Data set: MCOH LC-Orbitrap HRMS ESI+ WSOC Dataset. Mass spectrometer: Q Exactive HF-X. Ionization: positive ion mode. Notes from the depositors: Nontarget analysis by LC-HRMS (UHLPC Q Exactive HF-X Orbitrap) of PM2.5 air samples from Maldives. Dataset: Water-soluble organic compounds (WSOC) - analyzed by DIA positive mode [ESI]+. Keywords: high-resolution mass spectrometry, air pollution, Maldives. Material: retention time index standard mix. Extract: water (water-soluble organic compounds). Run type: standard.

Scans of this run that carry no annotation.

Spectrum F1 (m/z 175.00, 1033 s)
163.0390; 62
149.0235; 100
140.9910; 9
138.9928; 21
135.0441; 33
133.0285; 24
121.0397; 32
121.0285; 56
111.0441; 10
105.0460; 12
95.0535; 17
93.0378; 13
91.0595; 11
83.0931; 11
81.0773; 9
79.0591; 13
65.0388; 67
63.0231; 38
62.9293; 14
55.0546; 13
53.0390; 13
51.0233; 16

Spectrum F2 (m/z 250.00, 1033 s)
149.0234; 100
135.1169; 13
121.1013; 13
111.1169; 9
109.1013; 15
107.0868; 12
106.0876; 11
97.1046; 19
97.0682; 9
95.0899; 21
93.0742; 11
91.0595; 16
88.0817; 10
83.0931; 26
81.0773; 21
79.0591; 13
71.0856; 18
69.0700; 37
67.0544; 15
65.0388; 31
57.0702; 31
55.0546; 27

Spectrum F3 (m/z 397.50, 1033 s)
372.1662; 6
371.1629; 26
347.1198; 9
340.2596; 5
322.2489; 6
318.3003; 16
256.2636; 7
133.0859; 11
114.0914; 17
96.0852; 8
95.0899; 6
91.0595; 10
89.0658; 16
85.1080; 6
81.0773; 7
79.0591; 10
71.0856; 10
69.0700; 14
67.0544; 9
59.0607; 100
57.0702; 17
55.0546; 13

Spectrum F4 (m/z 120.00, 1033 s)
118.0863; 18
111.0441; 15
100.0791; 41
98.9876; 26
95.0535; 16
93.0378; 19
91.0595; 27
81.0773; 14
79.0591; 22
69.0700; 18
67.0544; 22
65.0388; 100
62.9293; 20
60.0447; 12
59.0732; 29
59.0494; 52
58.0654; 34
58.0290; 19
55.0546; 35
53.0389; 14
53.0026; 14
50.0155; 14

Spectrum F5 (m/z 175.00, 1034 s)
163.0390; 65
149.0235; 100
138.9928; 11
135.0441; 34
133.0285; 25
121.0397; 36
121.0285; 60
111.0441; 11
105.0460; 15
95.0535; 18
93.0378; 14
91.0595; 11
83.0931; 11
81.0773; 11
79.0591; 15
69.0700; 16
65.0388; 71
63.0231; 38
62.9293; 10
55.0546; 15
53.0390; 13
51.0233; 19

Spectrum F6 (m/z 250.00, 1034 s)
149.0235; 100
135.1169; 25
121.1013; 24
114.0914; 15
111.1169; 21
109.1013; 24
107.0868; 16
100.0791; 17
97.1046; 40
97.0682; 17
95.0899; 31
93.0742; 17
91.0595; 17
83.0931; 51
81.0773; 30
79.0591; 16
71.0856; 26
69.0700; 83
67.0544; 20
65.0388; 30
57.0702; 47
55.0546; 46

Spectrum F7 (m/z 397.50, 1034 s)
372.1661; 7
371.1628; 32
347.1198; 10
327.0783; 6
322.2488; 7
318.3004; 13
133.0859; 11
114.0914; 14
111.1169; 14
96.0852; 8
95.0899; 6
91.0595; 10
89.0658; 17
85.1080; 6
81.0773; 8
79.0591; 9
71.0856; 10
69.0700; 16
67.0544; 8
59.0606; 100
57.0702; 18
55.0546; 13

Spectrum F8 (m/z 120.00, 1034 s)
118.0863; 16
111.0441; 16
107.0504; 12
100.0791; 43
98.9876; 26
95.0535; 16
93.0378; 18
91.0594; 27
81.0773; 15
79.0591; 22
69.0700; 32
67.0544; 22
65.0387; 100
62.9292; 16
60.0446; 13
59.0732; 22
59.0494; 52
58.0654; 31
58.0290; 19
55.0546; 43
53.0389; 14
53.0025; 17

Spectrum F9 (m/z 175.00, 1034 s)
163.0390; 63
149.0234; 100
138.9928; 11
135.0441; 31
133.0285; 24
121.0397; 35
121.0285; 56
111.0441; 11
105.0460; 13
95.0535; 18
93.0742; 12
91.0595; 11
83.0931; 12
81.0773; 13
79.0591; 17
69.0700; 41
65.0388; 69
63.0231; 35
62.9293; 15
55.0546; 19
53.0390; 13
51.0233; 17

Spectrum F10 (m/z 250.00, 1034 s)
149.0235; 68
135.1169; 24
121.1013; 25
114.0914; 18
111.1169; 27
111.0805; 18
109.1013; 23
107.0868; 18
100.0791; 22
97.1046; 48
97.0682; 19
95.0899; 34
93.0742; 19
86.0669; 15
83.0931; 62
81.0773; 28
71.0856; 27
69.0700; 100
67.0544; 21
65.0388; 22
57.0702; 47
55.0546; 52

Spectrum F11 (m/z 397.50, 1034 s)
372.1661; 7
371.1628; 31
347.1198; 9
322.2489; 6
318.3003; 10
226.2166; 8
133.0860; 10
114.0914; 15
111.1169; 37
96.0852; 7
95.0899; 7
91.0595; 12
89.0658; 15
85.1080; 6
81.0773; 9
79.0591; 11
71.0856; 10
69.0700; 24
67.0544; 8
59.0606; 100
57.0702; 18
55.0546; 16

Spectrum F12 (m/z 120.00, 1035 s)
118.0864; 17
111.0441; 15
105.0460; 13
100.0792; 44
98.9876; 27
95.0535; 18
93.0378; 19
91.0595; 27
81.0773; 18
79.0591; 25
69.0700; 55
67.0544; 26
65.0388; 100
60.0447; 13
59.0732; 21
59.0494; 53
58.0654; 30
58.0290; 22
55.0546; 65
53.0390; 18
53.0026; 27
50.0155; 13
